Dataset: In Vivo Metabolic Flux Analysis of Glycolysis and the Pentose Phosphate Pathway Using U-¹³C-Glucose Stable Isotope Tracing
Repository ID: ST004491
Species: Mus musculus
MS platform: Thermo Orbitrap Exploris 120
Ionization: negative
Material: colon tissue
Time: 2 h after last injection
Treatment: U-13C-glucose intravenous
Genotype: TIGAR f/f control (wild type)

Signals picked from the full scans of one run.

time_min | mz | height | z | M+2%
5.78 | 563.0442 | 3.2e5 | - | -
5.78 | 203.0822 | 3.0e5 | - | -
5.78 | 535.0372 | 6.1e5 | 1 | -
5.79 | 519.0413 | 1.3e6 | 1 | -
5.79 | 112.0517 | 1.2e6 | 1 | -
5.79 | 192.0180 | 1.0e6 | - | -
5.79 | 405.9823 | 5.4e5 | - | -
5.79 | 289.9949 | 1.1e6 | - | -
5.79 | 632.1001 | 8.3e5 | 1 | -
5.79 | 730.0769 | 5.5e5 | 1 | -
5.79 | 120.9809 | 5.1e5 | - | -
5.79 | 501.0308 | 3.5e5 | - | -
5.79 | 617.0181 | 3.3e5 | - | -
5.79 | 828.0540 | 2.9e5 | - | -
5.79 | 941.1124 | 2.5e5 | - | -
5.80 | 308.0055 | 1.3e6 | 1 | -
5.80 | 786.9947 | 4.1e5 | - | -
5.80 | 266.9461 | 2.8e5 | - | -
5.80 | 843.1358 | 2.5e5 | - | -
5.80 | 112.0516 | 1.2e6 | - | -
5.80 | 338.9887 | 7.8e5 | - | -
5.80 | 340.9371 | 4.6e5 | - | -
5.80 | 452.0478 | 3.9e5 | - | -
5.80 | 363.9251 | 3.6e5 | - | -
5.80 | 165.0405 | 3.3e5 | - | -
5.80 | 227.0231 | 2.9e5 | - | -
5.80 | 265.9482 | 2.6e5 | - | -
5.81 | 111.0088 | 1.4e6 | - | -
5.81 | 364.9228 | 4.1e5 | - | -
5.81 | 298.0238 | 3.8e5 | - | -
5.81 | 462.8998 | 2.5e5 | - | -
5.81 | 194.9004 | 1.4e6 | - | -
5.81 | 112.0517 | 1.2e6 | - | -
5.81 | 409.0431 | 4.6e5 | 1 | -
5.81 | 560.8768 | 3.1e5 | - | -
5.81 | 278.8096 | 3.0e5 | - | -
5.81 | 391.0326 | 2.4e5 | - | -
5.82 | 296.8201 | 1.7e6 | 1 | 6
5.82 | 116.9285 | 1.3e6 | - | -
5.82 | 265.0426 | 9.2e5 | - | -
5.82 | 349.8409 | 3.2e5 | - | -
5.82 | 348.8430 | 3.0e5 | - | -
5.82 | 446.8201 | 2.8e5 | - | -
5.82 | 368.9993 | 2.7e5 | - | -
5.82 | 262.0325 | 1.4e6 | 1 | 15
5.82 | 361.9578 | 9.3e5 | 1 | 10
5.82 | 364.9678 | 5.5e5 | 1 | -
5.82 | 447.8179 | 5.0e5 | - | -
5.82 | 268.9160 | 4.6e5 | - | -
5.82 | 356.9993 | 3.7e5 | - | -
5.82 | 274.8722 | 3.0e5 | - | -
5.82 | 294.8312 | 2.5e5 | 1 | -
5.83 | 216.8538 | 1.6e6 | - | -
5.83 | 116.9286 | 1.4e6 | - | -
5.83 | 112.0517 | 1.1e6 | - | -
5.83 | 392.8832 | 6.6e5 | - | -
5.83 | 112.0121 | 5.8e5 | - | -
5.83 | 170.9391 | 3.7e5 | - | -
5.83 | 306.9400 | 2.6e5 | - | -
5.83 | 391.8852 | 2.6e5 | - | -
5.84 | 179.0561 | 5.7e5 | - | -
5.84 | 116.9830 | 3.3e5 | - | -
5.84 | 322.0446 | 1.1e6 | 1 | -
5.84 | 87.0087 | 6.1e5 | - | -
5.84 | 434.9274 | 3.4e5 | - | -
5.85 | 72.0172 | 4.3e5 | - | -
5.85 | 154.9656 | 3.4e5 | - | -
5.85 | 194.0298 | 2.5e5 | - | -
5.85 | 294.9063 | 2.3e5 | - | -
5.85 | 237.9887 | 9.4e5 | - | -
5.85 | 435.9253 | 7.1e5 | - | -
5.85 | 219.9781 | 6.2e5 | - | -
5.85 | 255.9527 | 3.4e5 | - | -
5.85 | 259.9707 | 3.0e5 | - | -
5.85 | 105.0193 | 2.7e5 | - | -
5.85 | 113.0155 | 2.5e5 | - | -
5.85 | 281.0309 | 7.2e5 | - | -
5.85 | 173.0091 | 5.8e5 | - | -
5.85 | 168.9892 | 5.0e5 | - | -
5.85 | 478.9673 | 4.6e5 | 1 | -
5.85 | 303.0129 | 3.4e5 | - | -
5.85 | 477.9697 | 2.7e5 | - | -
5.86 | 256.9505 | 5.3e5 | - | -
5.86 | 239.9371 | 4.1e5 | - | -
5.86 | 73.0205 | 3.2e5 | - | -
5.86 | 112.0517 | 1.2e6 | - | -
5.86 | 72.0172 | 9.3e5 | - | -
5.87 | 586.0593 | 3.4e5 | 1 | -
5.87 | 126.9493 | 3.1e5 | - | -
5.87 | 129.0194 | 4.2e5 | - | -
5.87 | 170.9391 | 4.1e5 | 1 | -
5.87 | 444.0913 | 3.9e5 | 1 | -
5.87 | 214.9290 | 3.6e5 | 1 | -
5.88 | 88.0404 | 3.4e5 | - | -
5.88 | 116.9286 | 2.2e6 | - | -
5.89 | 89.0244 | 1.4e6 | - | -
5.89 | 191.9838 | 6.4e5 | - | -
5.89 | 351.0569 | 5.3e5 | - | -
5.89 | 232.9761 | 4.9e5 | 1 | -
5.89 | 197.8950 | 4.8e5 | - | -
5.89 | 354.0670 | 2.6e5 | - | -
5.89 | 357.0770 | 2.5e5 | - | -
5.89 | 113.0155 | 2.4e5 | - | -
5.89 | 262.0325 | 4.7e5 | 1 | 16
5.90 | 259.0224 | 1.7e6 | 1 | 15
5.90 | 629.1349 | 1.5e6 | 1 | 8
5.90 | 138.9707 | 8.1e5 | - | -
5.90 | 358.9477 | 7.0e5 | 1 | 11
5.90 | 94.9808 | 3.6e5 | - | -
5.90 | 112.0517 | 1.1e6 | - | -
5.90 | 178.8843 | 7.6e5 | - | -
5.90 | 265.0426 | 3.8e5 | - | -
5.90 | 197.8950 | 5.3e5 | - | -
5.90 | 292.0432 | 2.8e5 | - | -
5.91 | 289.0331 | 1.6e6 | 1 | 19
5.91 | 388.9583 | 6.7e5 | 1 | 19
5.91 | 294.8311 | 2.9e5 | 1 | -
5.91 | 272.8832 | 5.1e5 | - | -
5.92 | 192.9114 | 3.2e5 | - | -
5.92 | 195.9058 | 7.8e5 | 1 | 5
5.92 | 217.8539 | 7.5e5 | - | -
5.92 | 191.9838 | 7.1e5 | - | -
5.92 | 134.0472 | 4.6e5 | - | -
5.92 | 124.0074 | 3.6e5 | - | -
5.92 | 214.8593 | 3.1e5 | - | -
5.92 | 319.0436 | 2.7e5 | - | -
5.93 | 141.0169 | 3.9e5 | - | -
5.93 | 197.8950 | 6.5e5 | - | -
5.93 | 302.0647 | 5.6e5 | - | -
5.93 | 75.0088 | 4.4e5 | - | -
5.93 | 88.0404 | 3.0e5 | - | -
5.93 | 323.0286 | 2.6e5 | - | -
5.94 | 178.8843 | 9.7e5 | - | -
5.94 | 274.8722 | 6.7e5 | - | -
5.94 | 406.0050 | 5.4e5 | - | -
5.94 | 459.9122 | 4.3e5 | - | -
5.94 | 408.0117 | 4.2e5 | - | -
5.94 | 502.9202 | 3.2e5 | - | -
5.94 | 458.9147 | 2.9e5 | - | -
5.94 | 158.9391 | 5.4e5 | - | -
5.94 | 407.0084 | 4.4e5 | - | -
5.94 | 557.8891 | 2.7e5 | 1 | -
5.95 | 365.0607 | 4.9e5 | - | -
5.95 | 519.9333 | 3.2e5 | 1 | -
5.95 | 461.9760 | 6.1e5 | 1 | 12
5.95 | 367.0674 | 4.2e5 | 1 | -
5.95 | 268.9160 | 2.6e5 | - | -
5.95 | 189.0517 | 3.9e5 | 1 | -
5.95 | 366.0641 | 3.3e5 | - | -
5.97 | 112.0517 | 1.1e6 | - | -
5.97 | 179.0561 | 4.5e5 | - | -
5.98 | 86.0328 | 8.3e5 | - | -
5.98 | 140.0118 | 2.4e5 | - | -
5.99 | 134.8947 | 7.1e5 | - | -
5.99 | 174.0125 | 6.2e5 | - | -
5.99 | 131.0261 | 4.4e5 | - | -
5.99 | 175.0158 | 3.4e5 | 1 | -
5.99 | 130.0227 | 1.2e6 | - | -
5.99 | 86.0328 | 1.0e6 | - | -
5.99 | 168.9893 | 4.6e5 | - | -
5.99 | 87.0362 | 3.1e5 | - | -
5.99 | 387.1174 | 3.7e5 | - | -
6.00 | 96.9696 | 1.7e6 | - | -
6.00 | 89.0244 | 1.1e6 | - | -
6.00 | 112.0125 | 3.4e5 | - | -
6.01 | 134.0472 | 4.0e5 | - | -
6.01 | 141.0169 | 4.5e5 | - | -
6.02 | 112.0517 | 1.0e6 | - | -
6.02 | 168.9893 | 4.9e5 | - | -
6.02 | 71.0138 | 8.4e5 | - | -
6.02 | 191.9838 | 7.4e5 | - | -
6.02 | 117.9287 | 5.5e5 | - | -
6.02 | 165.0404 | 2.5e5 | - | -
6.03 | 235.9789 | 2.5e5 | - | -
6.03 | 112.0517 | 1.0e6 | - | -
6.03 | 116.0071 | 8.1e5 | - | -
6.03 | 136.0243 | 2.9e5 | - | -
6.03 | 481.0657 | 2.8e5 | - | -
6.04 | 117.9289 | 5.2e5 | - | -
6.04 | 608.2121 | 4.5e5 | 1 | -
6.04 | 147.0303 | 4.1e5 | 1 | -
6.04 | 280.0356 | 4.0e5 | - | -
6.04 | 72.9931 | 2.6e5 | - | -
6.04 | 96.9696 | 1.5e6 | - | -
6.04 | 89.0244 | 1.2e6 | - | -
6.04 | 141.0170 | 4.3e5 | 1 | -
6.04 | 242.0799 | 1.9e6 | 1 | -
6.04 | 135.0210 | 9.2e5 | - | -
6.04 | 71.0138 | 8.6e5 | - | -
6.04 | 147.0299 | 3.7e5 | 1 | -
6.04 | 88.0404 | 3.0e5 | - | -
6.04 | 284.9818 | 2.8e5 | - | -
6.04 | 646.1681 | 2.5e5 | - | -
6.05 | 201.0255 | 4.5e5 | - | -
6.05 | 482.0631 | 3.3e5 | - | -
6.05 | 122.9853 | 2.6e5 | - | -
6.06 | 96.9601 | 1.9e6 | - | -
6.06 | 168.9893 | 4.9e5 | - | -
6.06 | 117.0104 | 3.0e5 | - | -
6.07 | 98.9559 | 4.1e5 | - | -
6.08 | 192.0231 | 1.4e6 | - | -
6.08 | 377.9935 | 3.9e5 | - | -
6.09 | 196.8854 | 1.9e6 | - | -
6.09 | 174.9374 | 1.4e6 | - | -
6.09 | 98.9559 | 1.1e6 | - | -
6.09 | 112.0517 | 9.6e5 | - | -
6.09 | 356.9898 | 8.9e5 | 1 | 10
6.09 | 294.8311 | 5.0e5 | 1 | 9
6.09 | 213.8988 | 3.6e5 | - | -
6.09 | 196.9233 | 2.8e5 | - | -
6.09 | 191.9838 | 7.0e5 | - | -
6.09 | 262.0325 | 4.1e5 | 1 | -
6.09 | 265.0426 | 4.1e5 | - | -
6.09 | 197.8855 | 2.8e5 | - | -
6.09 | 261.0294 | 2.6e5 | - | -
6.10 | 358.9477 | 6.0e5 | 1 | 16
6.10 | 260.0258 | 3.7e5 | - | -
6.10 | 192.9114 | 2.5e5 | - | -
6.11 | 195.9058 | 6.8e5 | 1 | -
6.11 | 184.9856 | 3.9e5 | - | -
6.11 | 272.8832 | 2.4e5 | - | -
6.12 | 745.9723 | 7.4e5 | 1 | -
6.12 | 744.9744 | 3.6e5 | - | -
6.12 | 187.9956 | 7.6e5 | - | -
6.12 | 329.0280 | 3.2e5 | - | -
6.13 | 146.0459 | 8.5e5 | - | -
6.13 | 165.0404 | 8.4e5 | - | -
6.13 | 166.9750 | 4.3e5 | - | -
6.13 | 588.0749 | 2.2e6 | 1 | -
6.13 | 427.8514 | 9.2e5 | - | -
6.13 | 591.0849 | 7.0e5 | 1 | -
6.13 | 689.0545 | 6.5e5 | - | -
6.13 | 87.0087 | 6.4e5 | 1 | -
6.13 | 594.0952 | 6.2e5 | 1 | -
6.13 | 593.0915 | 3.9e5 | - | -
6.13 | 817.9064 | 3.0e5 | - | -
6.13 | 422.0876 | 3.0e5 | 1 | -
6.13 | 828.3906 | 3.0e5 | - | -
6.13 | 128.0354 | 2.4e5 | - | -
6.13 | 115.0037 | 2.0e6 | - | -
6.13 | 482.9394 | 1.4e6 | - | -
6.13 | 402.9949 | 1.4e6 | 1 | -
6.13 | 534.9476 | 7.9e5 | 1 | -
6.13 | 590.0817 | 7.6e5 | - | -
6.13 | 622.9270 | 6.0e5 | - | -
6.13 | 147.0299 | 3.7e5 | - | -
6.13 | 262.9630 | 3.3e5 | - | -
6.13 | 429.0322 | 3.3e5 | - | -
6.13 | 815.9054 | 2.9e5 | 2 | -
6.13 | 322.9939 | 2.9e5 | - | -
6.13 | 226.9419 | 2.8e5 | - | -
6.13 | 266.1513 | 2.7e5 | - | -
6.13 | 382.0925 | 2.4e5 | - | -
6.14 | 280.4505 | 1.5e6 | 1 | -
6.14 | 798.9303 | 1.2e6 | - | -
6.14 | 781.4556 | 1.1e6 | 1 | 23
6.14 | 481.9419 | 9.5e5 | - | -
6.14 | 621.9293 | 8.2e5 | - | -
6.14 | 544.9329 | 7.8e5 | - | -
6.14 | 306.0765 | 7.5e5 | 1 | -
6.14 | 605.9138 | 5.2e5 | 1 | -
6.14 | 426.8537 | 4.2e5 | - | -
6.14 | 547.9448 | 4.1e5 | - | -
6.14 | 158.9256 | 3.9e5 | - | -
6.14 | 264.9801 | 3.7e5 | - | -
6.14 | 339.1999 | 3.4e5 | - | -
6.14 | 126.4981 | 3.3e5 | - | -
6.14 | 569.8923 | 3.3e5 | - | -
6.14 | 169.9852 | 3.3e5 | - | -
6.14 | 284.9110 | 3.2e5 | - | -
6.14 | 244.9525 | 2.8e5 | - | -
6.14 | 583.9657 | 2.7e5 | - | -
6.14 | 432.9708 | 2.5e5 | - | -
6.14 | 545.4320 | 2.0e6 | 2 | -
6.14 | 203.0866 | 1.9e6 | - | -
6.14 | 264.4740 | 1.4e6 | 2 | -
6.14 | 134.0176 | 1.2e6 | - | -
6.14 | 533.9481 | 9.7e5 | - | -
6.14 | 173.0092 | 5.9e5 | - | -
6.14 | 1034.9528 | 5.5e5 | 1 | 40
6.14 | 809.9156 | 5.3e5 | - | -
6.14 | 293.1795 | 4.8e5 | 1 | -
6.14 | 466.0020 | 4.8e5 | 1 | -
6.14 | 603.9563 | 4.7e5 | 1 | -
6.14 | 408.0116 | 4.3e5 | - | -
6.14 | 519.4808 | 4.1e5 | 2 | -
6.14 | 524.9615 | 3.9e5 | 2 | -
6.14 | 590.9891 | 3.6e5 | 1 | -
6.14 | 99.9258 | 3.4e5 | - | -
6.14 | 158.9234 | 2.6e5 | - | -
6.14 | 159.9393 | 2.5e5 | - | -
6.14 | 431.0387 | 2.4e5 | - | -
6.14 | 195.0510 | 2.4e5 | - | -
6.15 | 280.9493 | 2.2e6 | 2 | -
6.15 | 410.9139 | 2.1e6 | 1 | 14
6.15 | 217.0030 | 2.1e6 | 1 | -
6.15 | 158.9391 | 1.8e6 | - | -
6.15 | 192.0231 | 1.6e6 | 1 | 18
6.15 | 534.4475 | 1.5e6 | 1 | 8
6.15 | 201.0710 | 1.2e6 | 1 | 12
6.15 | 528.4585 | 8.4e5 | 1 | 15
6.15 | 607.9245 | 3.9e5 | 1 | -
6.15 | 1012.9836 | 3.8e5 | 1 | -
6.15 | 483.9364 | 3.6e5 | 1 | -
6.15 | 114.9493 | 3.1e5 | - | -
6.15 | 265.9836 | 3.1e5 | 2 | -
6.15 | 135.0299 | 2.7e5 | - | -
6.15 | 120.0316 | 2.6e5 | - | -
6.15 | 265.1479 | 1.2e6 | - | -
6.15 | 799.4308 | 1.0e6 | 2 | -
6.15 | 781.9567 | 8.1e5 | 2 | -
6.15 | 112.0121 | 6.4e5 | - | -
6.15 | 792.4408 | 3.8e5 | 2 | -
6.15 | 231.1351 | 3.1e5 | - | -
6.15 | 543.9445 | 2.8e5 | - | -
6.15 | 826.8906 | 2.8e5 | - | -
6.15 | 592.9957 | 2.5e5 | - | -
6.15 | 296.8823 | 2.5e5 | - | -
6.15 | 325.1844 | 2.4e5 | - | -
6.15 | 405.2680 | 2.3e5 | - | -
6.16 | 798.4309 | 6.5e5 | - | -
6.16 | 546.9346 | 4.8e5 | 2 | -
6.16 | 711.0232 | 4.7e5 | - | -
6.16 | 441.2032 | 3.6e5 | - | -
6.16 | 346.0558 | 3.0e5 | - | -
6.16 | 809.4167 | 2.4e5 | - | -
6.16 | 168.9893 | 6.3e5 | - | -
6.16 | 817.4066 | 2.8e5 | 1 | -
6.16 | 801.4354 | 2.6e5 | - | -
6.17 | 827.3897 | 4.4e5 | 2 | -
6.17 | 810.4158 | 4.2e5 | 2 | -
6.17 | 625.9352 | 2.9e5 | - | -
6.17 | 811.4172 | 2.8e5 | 2 | -
6.18 | 112.0517 | 9.7e5 | - | -
6.18 | 562.4072 | 6.1e5 | - | -
6.18 | 623.9243 | 3.5e5 | - | -
6.18 | 660.8834 | 2.4e5 | 1 | -
6.18 | 178.8843 | 4.8e5 | - | -
6.18 | 563.4062 | 4.0e5 | - | -
6.18 | 356.9898 | 3.9e5 | - | -
6.18 | 197.8950 | 2.7e5 | - | -
6.19 | 199.8510 | 2.3e5 | - | -
6.19 | 358.9477 | 2.0e6 | 1 | 4
6.19 | 519.0522 | 5.4e5 | 1 | -
6.21 | 133.0143 | 2.1e6 | - | -
6.21 | 112.0517 | 9.2e5 | - | -
6.21 | 111.0088 | 1.3e6 | - | -
6.21 | 241.0595 | 9.5e5 | - | -
6.22 | 275.0885 | 4.0e5 | 1 | 14
6.23 | 112.0517 | 9.3e5 | - | -
6.23 | 96.9696 | 8.9e5 | - | -
6.23 | 176.8953 | 3.5e5 | - | -
6.23 | 179.0561 | 3.4e5 | - | -
6.24 | 184.9857 | 1.0e6 | 1 | 8
6.25 | 96.9696 | 9.7e5 | - | -
6.25 | 96.9601 | 3.1e5 | - | -
6.25 | 284.9110 | 2.7e5 | - | -
6.25 | 402.0807 | 2.4e5 | 1 | -
6.25 | 134.8949 | 8.6e5 | - | -
6.25 | 134.0472 | 7.0e5 | - | -
6.25 | 317.0991 | 5.9e5 | 1 | -
6.25 | 187.9957 | 3.6e5 | - | -
6.26 | 201.0255 | 1.0e6 | - | -
6.27 | 117.9287 | 7.8e5 | - | -
6.27 | 111.0088 | 7.5e5 | - | -
6.28 | 89.0244 | 8.8e5 | - | -
6.28 | 272.8832 | 6.7e5 | - | -
6.28 | 289.0678 | 6.2e5 | 1 | -
6.28 | 388.9930 | 5.7e5 | 1 | -
6.28 | 98.9491 | 2.8e5 | - | -
6.28 | 88.0404 | 2.7e5 | - | -
6.28 | 196.8949 | 4.1e5 | - | -
6.28 | 236.9528 | 2.9e5 | - | -
6.29 | 236.9713 | 1.5e6 | 1 | -
6.29 | 134.8947 | 1.0e6 | - | -
6.29 | 168.9893 | 5.3e5 | - | -
6.30 | 112.0517 | 9.3e5 | - | -
6.30 | 402.0109 | 1.4e6 | - | -
6.30 | 338.9887 | 6.6e5 | - | -
6.30 | 114.9341 | 4.1e5 | - | -
6.32 | 141.0169 | 4.0e5 | - | -
6.32 | 190.9860 | 2.6e5 | - | -
6.32 | 176.8953 | 4.3e5 | - | -
6.32 | 168.9893 | 5.1e5 | - | -
6.33 | 133.0143 | 9.3e5 | - | -
6.33 | 240.8708 | 3.2e5 | - | -
6.33 | 117.9287 | 8.6e5 | - | -
6.33 | 192.9114 | 5.0e5 | - | -
6.34 | 236.9712 | 1.5e6 | - | -
6.35 | 201.0255 | 8.4e5 | - | -
6.36 | 236.9713 | 1.4e6 | - | -
6.37 | 620.0202 | 9.5e5 | 1 | 8
6.37 | 395.0878 | 8.3e5 | 1 | 9
6.37 | 112.0121 | 5.2e5 | - | -
6.38 | 113.0154 | 2.6e5 | - | -
6.38 | 173.0091 | 4.1e5 | - | -
6.39 | 112.0121 | 6.6e5 | - | -
6.40 | 78.9590 | 1.1e6 | - | -
6.40 | 133.0143 | 8.1e5 | - | -
6.40 | 184.9547 | 4.2e5 | - | -
